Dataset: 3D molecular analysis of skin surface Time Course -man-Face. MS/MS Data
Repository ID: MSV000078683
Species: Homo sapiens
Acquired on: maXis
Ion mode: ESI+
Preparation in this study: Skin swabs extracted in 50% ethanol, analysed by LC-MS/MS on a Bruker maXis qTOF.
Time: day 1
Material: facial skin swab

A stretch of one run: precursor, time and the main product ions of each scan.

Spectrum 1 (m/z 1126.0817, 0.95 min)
m/z = 188.072 189.003 189.071 200.097 203.019 205.100 208.066 227.073 780.317 784.063 799.621 837.768 922.013 922.206 943.983 951.623 963.485 1001.374 1015.125 1065.917 1102.648 1112.889
Relative = 59.1 16.1 17.4 15.4 20.8 100.0 26.9 27.5 26.2 15.4 14.1 18.1 17.4 16.8 16.8 26.9 35.6 28.2 26.2 27.5 12.1 18.1

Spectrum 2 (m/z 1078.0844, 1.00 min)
m/z = 89.091 157.083 158.089 351.142 541.941 604.659 693.966 792.242 808.515 882.480 943.998 944.015 944.039 950.026 965.789 981.956 983.014 1007.763 1019.066 1048.385
Relative = 25.0 100.0 82.4 21.3 25.0 29.6 42.6 28.7 40.7 28.7 23.1 19.4 34.3 20.4 34.3 27.8 4.6 30.6 21.3 26.9

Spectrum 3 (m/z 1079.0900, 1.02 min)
m/z = 157.083 158.087 194.995 198.075 279.108 480.865 494.008 550.962 598.961 695.865 736.338 745.971 777.355 778.032 826.404 887.352 899.200 944.048 1009.848 1020.362 1041.006 1058.507
Relative = 100.0 34.8 28.8 32.6 9.1 20.5 29.5 33.3 22.7 29.5 25.8 14.4 7.6 28.8 38.6 25.8 35.6 20.5 25.8 31.1 17.4 6.8

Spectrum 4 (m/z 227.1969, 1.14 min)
m/z = 111.079 116.072 117.088 125.094 128.948 145.926 163.948 192.195 209.187 225.146 225.220
Relative = 50.0 100.0 53.6 46.4 31.0 45.2 64.3 83.3 29.8 51.2 46.4

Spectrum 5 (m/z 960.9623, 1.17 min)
m/z = 86.011 164.921 278.154 357.902 442.765 535.981 575.036 674.283 678.595 682.874 750.893 757.869 765.851 767.019 769.987 815.905 836.683 843.976 862.515 944.996 957.974 960.977
Relative = 10.3 31.0 63.8 48.3 60.3 58.6 46.6 22.4 100.0 75.9 67.2 17.2 36.2 41.4 55.2 31.0 43.1 36.2 44.8 12.1 31.0 43.1

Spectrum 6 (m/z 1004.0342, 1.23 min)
m/z = 227.088 326.861 463.031 526.924 668.271 702.644 734.956 788.706 797.304 827.235 829.979 840.719 842.630 871.776 877.527 889.162 911.057 919.904 928.077 943.989 945.006 945.970
Relative = 9.5 19.6 20.9 20.9 30.4 27.7 13.5 23.6 18.9 9.5 13.5 14.9 27.0 15.5 20.3 18.2 11.5 20.9 32.4 100.0 19.6 25.0

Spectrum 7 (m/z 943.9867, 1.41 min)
m/z = 216.929 350.970 571.006 578.942 644.556 644.728 671.280 700.009 739.057 759.459 759.860 788.443 796.888 803.954 810.117 821.578 854.538 871.611 880.713 888.907 918.588 943.988
Relative = 3.6 22.0 31.0 17.3 27.4 9.5 14.3 36.9 12.5 20.8 13.7 17.3 19.6 26.8 3.6 16.7 9.5 16.1 31.0 20.2 14.3 100.0

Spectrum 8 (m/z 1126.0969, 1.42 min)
m/z = 132.081 132.975 140.100 144.092 188.068 205.095 206.107 308.058 531.168 592.021 682.932 795.355 841.971 900.539 921.992 922.997 925.823 943.969 944.049 987.496 1000.095 1016.736
Relative = 23.8 34.7 29.9 31.3 46.9 100.0 21.1 27.2 27.2 23.8 23.1 22.4 23.1 23.8 34.0 21.8 29.9 25.9 24.5 22.4 27.2 22.4

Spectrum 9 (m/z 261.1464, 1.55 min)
m/z = 115.051 120.958 129.054 132.038 132.101 132.878 142.064 152.954 160.988 162.003 174.995 180.851 188.062 198.123 223.132 225.122 241.187 243.234 244.108 244.131 245.091 259.247
Relative = 72.7 89.1 67.3 74.6 100.0 94.6 83.6 60.0 65.5 83.6 63.6 61.9 83.6 78.2 65.5 90.9 80.0 78.2 61.9 100.0 70.9 81.8

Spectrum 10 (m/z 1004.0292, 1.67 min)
m/z = 175.032 250.146 370.868 413.912 474.936 547.632 570.806 595.431 640.606 656.996 658.777 704.481 722.241 828.140 847.977 869.292 874.947 878.276 944.003 945.025 945.983 989.956
Relative = 34.6 43.3 30.8 26.0 39.4 34.6 24.0 15.4 19.2 17.3 16.3 38.5 26.0 29.8 21.2 41.4 41.4 57.7 100.0 28.9 26.0 31.7

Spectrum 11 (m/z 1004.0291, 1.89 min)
m/z = 317.151 367.148 417.218 492.987 650.908 750.992 774.711 777.245 820.973 830.891 870.953 904.940 932.624 942.899 943.859 943.986 944.073 944.220 945.003 945.951 948.150 989.999
Relative = 29.8 29.8 16.0 41.2 22.1 30.5 7.6 27.5 29.0 21.4 11.5 26.0 23.7 31.3 31.3 100.0 26.7 14.5 22.9 22.9 9.2 32.1

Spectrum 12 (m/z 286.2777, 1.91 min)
m/z = 123.112 190.011 209.052 211.034 225.221 227.097 227.121 243.229 251.239 257.245 268.265 275.264 277.272 284.282
Relative = 45.0 33.0 36.3 45.0 20.9 36.3 40.6 41.7 48.3 100.0 45.0 36.3 56.1 42.8

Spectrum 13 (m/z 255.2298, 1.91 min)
m/z = 167.139 195.170 205.990 208.882 217.924 219.215 237.216 237.805
Relative = 49.1 64.4 100.0 78.0 59.3 89.8 72.9 35.6

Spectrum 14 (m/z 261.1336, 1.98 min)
m/z = 132.100 133.105 142.047 144.011 156.973 160.070 184.018 215.901 229.126 244.118 251.905
Relative = 43.8 26.0 33.3 16.7 39.6 43.8 55.2 46.9 44.8 100.0 26.0

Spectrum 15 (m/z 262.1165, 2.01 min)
m/z = 132.101 170.969 188.068 198.117 200.920 201.185 203.947 207.146 215.805 225.104 244.117 244.139 245.094
Relative = 71.1 81.3 61.0 98.3 100.0 8.5 55.9 71.1 76.2 47.4 74.5 79.6 57.6

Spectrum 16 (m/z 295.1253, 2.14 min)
m/z = 120.082 136.067 137.080 150.054 166.087 167.088 199.102 206.033 219.121 237.136 257.249 277.176 278.097 292.093 292.686 293.105 295.121
Relative = 38.2 47.1 28.5 50.4 75.6 15.4 38.2 39.8 30.9 26.8 35.0 24.4 31.7 35.0 43.9 26.0 100.0

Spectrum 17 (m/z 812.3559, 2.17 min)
m/z = 110.070 115.086 194.098 211.129 239.102 258.118 294.121 307.130 310.168 330.267 364.924 466.907 523.098 545.445 593.664 617.866 691.583 697.904 698.130 707.839 786.762 812.364
Relative = 79.6 54.8 32.3 33.3 39.8 53.8 41.9 48.4 37.6 36.5 47.3 29.0 31.2 46.2 33.3 52.7 40.9 33.3 48.4 34.4 49.5 100.0

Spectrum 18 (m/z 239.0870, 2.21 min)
m/z = 121.100 139.110 144.834 177.171 181.078 195.126 219.213 237.217 239.087
Relative = 22.4 19.5 27.6 24.1 24.7 20.1 23.0 29.3 100.0

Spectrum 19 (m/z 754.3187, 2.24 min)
m/z = 174.934 301.139 328.115 350.147 351.172 362.260 366.961 392.173 426.123 456.800 497.971 498.277 512.559 515.741 541.187 561.284 582.904 632.016 682.807 723.220 731.061 754.321
Relative = 91.4 70.7 53.4 46.6 63.8 70.7 55.2 46.6 62.0 74.1 48.3 79.3 53.4 51.7 88.0 46.6 51.7 48.3 53.4 79.3 68.9 100.0

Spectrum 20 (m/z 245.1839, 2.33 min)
m/z = 89.889 102.090 109.102 113.961 118.036 132.129 133.179 143.015 152.070 184.128 189.128 196.998 197.133 225.095 226.926 227.157 228.187 243.135 243.158 243.184 243.233 245.188
Relative = 34.9 38.0 31.0 37.2 37.2 34.1 36.4 34.1 35.7 41.1 40.3 38.8 42.6 38.8 34.9 31.0 31.0 31.8 40.3 31.0 50.4 100.0

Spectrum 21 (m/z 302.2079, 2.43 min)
m/z = 122.033 133.087 137.054 138.988 143.120 171.117 185.872 188.074 195.126 205.096 241.060 257.145 265.925 268.078 283.163 285.169 288.141
Relative = 58.2 58.2 74.4 48.8 55.8 31.4 64.0 100.0 25.6 58.2 64.0 38.4 45.3 14.0 50.0 47.7 31.4

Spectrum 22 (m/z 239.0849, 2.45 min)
m/z = 95.083 118.952 153.134 181.049 181.084 183.058 210.901 212.108 214.011 221.162 224.215 236.965 237.152 237.216 239.089
Relative = 24.9 22.0 28.9 27.2 22.5 17.3 19.7 15.6 22.5 19.7 26.0 32.4 31.8 25.4 100.0

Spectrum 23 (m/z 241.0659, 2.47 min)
m/z = 117.999 118.036 120.081 129.061 132.103 143.105 144.188 145.119 148.828 155.054 159.066 160.063 165.092 189.139 197.131 200.996 201.036 201.188 220.136 239.091 239.127 241.068
Relative = 13.5 13.5 18.2 18.9 15.5 14.2 16.2 16.2 12.8 18.6 28.1 13.9 18.2 16.9 18.2 14.2 14.5 12.8 19.9 100.0 21.6 64.8

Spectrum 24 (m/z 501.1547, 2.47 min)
m/z = 169.056 194.023 276.130 284.131 305.103 309.188 311.035 344.206 351.172 372.199 396.053 404.111 410.687 420.248 424.166 490.736 492.974 493.394 497.993 499.193 499.242 501.158
Relative = 22.4 29.1 23.6 35.2 25.5 22.4 23.6 22.4 23.0 26.7 32.7 24.2 28.5 27.9 25.5 31.5 33.3 22.4 37.6 27.3 30.9 100.0

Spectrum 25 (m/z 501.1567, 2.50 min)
m/z = 175.195 200.072 213.095 260.163 275.942 299.085 303.212 309.198 310.155 387.016 420.240 425.200 438.192 457.128 457.247 457.285 463.357 464.717 494.234 498.240 499.198 501.158
Relative = 14.9 13.8 16.9 12.6 15.3 15.3 13.0 13.4 19.9 14.6 19.5 22.2 14.2 13.8 13.8 14.2 18.0 19.2 16.1 15.3 16.5 100.0

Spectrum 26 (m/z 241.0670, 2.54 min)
m/z = 114.973 120.064 129.068 132.104 141.089 151.148 163.071 181.048 181.087 181.183 191.058 193.027 197.128 210.101 219.128 221.074 221.124 225.092 226.915 239.092 239.132 241.070
Relative = 16.2 14.2 19.1 54.1 16.2 19.5 14.5 39.6 21.1 16.2 15.5 14.9 90.1 20.5 20.1 17.5 15.8 15.2 16.2 100.0 15.8 87.8

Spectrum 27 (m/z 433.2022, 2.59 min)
m/z = 97.954 112.960 132.120 141.074 192.107 213.025 213.138 214.098 242.158 243.122 272.179 284.128 311.203 321.162 335.190 351.284 368.156 385.259 415.894 418.190 431.285 433.203
Relative = 16.4 17.8 17.4 18.8 26.3 14.6 21.6 21.6 23.0 16.9 20.2 19.3 17.8 15.0 16.9 19.7 19.7 13.6 16.0 16.4 16.9 100.0

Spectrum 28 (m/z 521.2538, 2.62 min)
m/z = 93.984 115.058 143.115 209.925 271.077 296.138 307.231 337.098 346.121 356.206 372.226 382.467 397.103 430.209 480.489 487.729 498.273 498.473 500.933 516.985 519.295 519.753
Relative = 66.1 100.0 59.3 67.8 61.0 71.2 98.3 77.9 64.4 74.6 62.7 54.2 76.3 55.9 86.4 86.4 72.9 77.9 69.5 62.7 57.6 71.2

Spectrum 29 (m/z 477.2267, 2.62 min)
m/z = 134.042 147.077 159.069 201.112 209.110 264.136 276.084 368.255 387.101 392.197 409.067 415.143 429.152 435.035 459.232 459.269 460.273 471.014 472.475 474.324 475.261 477.225
Relative = 15.3 24.9 27.7 23.2 18.1 19.2 16.9 22.0 22.6 35.6 15.3 17.5 22.0 20.9 23.7 28.8 24.3 36.2 32.2 23.7 24.3 100.0

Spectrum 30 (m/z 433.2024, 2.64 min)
m/z = 110.073 126.065 133.982 137.107 144.966 162.096 177.996 203.141 241.103 242.146 265.126 297.187 303.218 316.669 318.168 406.667 427.134 431.090 431.190 431.249 431.299 433.204
Relative = 12.1 9.5 9.0 10.7 12.4 10.5 10.5 10.5 11.7 12.1 9.0 9.8 12.6 12.6 9.0 14.1 9.0 10.5 13.1 10.7 14.8 100.0
